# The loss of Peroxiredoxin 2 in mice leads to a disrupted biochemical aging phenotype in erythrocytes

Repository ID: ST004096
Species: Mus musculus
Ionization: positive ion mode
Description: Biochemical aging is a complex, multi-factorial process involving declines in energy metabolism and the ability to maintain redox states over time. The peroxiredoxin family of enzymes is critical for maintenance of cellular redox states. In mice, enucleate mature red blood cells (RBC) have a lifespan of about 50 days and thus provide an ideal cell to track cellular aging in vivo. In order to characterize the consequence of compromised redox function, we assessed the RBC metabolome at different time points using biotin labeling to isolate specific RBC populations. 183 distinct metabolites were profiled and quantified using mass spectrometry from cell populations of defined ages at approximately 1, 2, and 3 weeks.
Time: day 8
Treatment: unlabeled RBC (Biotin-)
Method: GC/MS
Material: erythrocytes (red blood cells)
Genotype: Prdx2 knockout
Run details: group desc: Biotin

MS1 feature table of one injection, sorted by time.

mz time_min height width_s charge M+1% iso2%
146.5 11.42 7.3e4 3 - - -
69.1 11.42 6.8e4 1 - - -
283.3 11.43 6.2e4 3 - - -
148.0 11.44 1.0e5 2 - - -
356.1 11.45 7.7e4 1 - - -
281.1 11.45 1.5e5 2 1 28 -
59.1 11.45 8.9e4 1 - - -
743.2 11.45 6.6e4 1 - - -
355.1 11.45 1.3e5 1 - - -
72.3 11.45 9.9e4 2 - - -
221.2 11.45 8.4e4 2 - - -
148.2 11.46 8.5e4 2 - - -
132.2 11.47 6.5e4 1 - - -
93.1 11.50 6.2e4 3 - - -
132.8 11.51 7.8e4 3 - - -
204.1 11.54 2.6e5 1 - - -
72.4 11.54 2.4e5 1 - - -
319.2 11.54 1.6e5 1 - - -
129.1 11.54 1.3e5 2 - - -
221.2 11.54 1.1e5 2 - - -
317.4 11.54 9.5e4 2 - - -
304.1 11.54 9.2e4 1 - - -
265.3 11.54 1.4e5 1 1 22 -
133.1 11.54 1.2e5 2 - - -
102.9 11.54 1.0e5 1 - - -
71.9 11.54 8.7e4 2 - - -
145.6 11.54 6.8e4 1 - - -
55.1 11.54 6.7e4 2 - - -
146.4 11.55 1.2e5 3 - - -
206.4 11.55 1.3e5 2 - - -
280.9 11.57 8.9e4 2 - - -
146.7 11.59 1.5e5 2 - - -
72.6 11.61 1.9e5 3 - - -
70.1 11.61 1.6e5 2 - - -
132.3 11.61 6.8e4 4 - - -
56.1 11.62 1.4e5 1 - - -
103.1 11.62 1.4e5 1 - - -
85.1 11.62 9.0e4 1 - - -
74.2 11.62 8.7e4 2 - - -
114.9 11.62 7.3e4 1 - - -
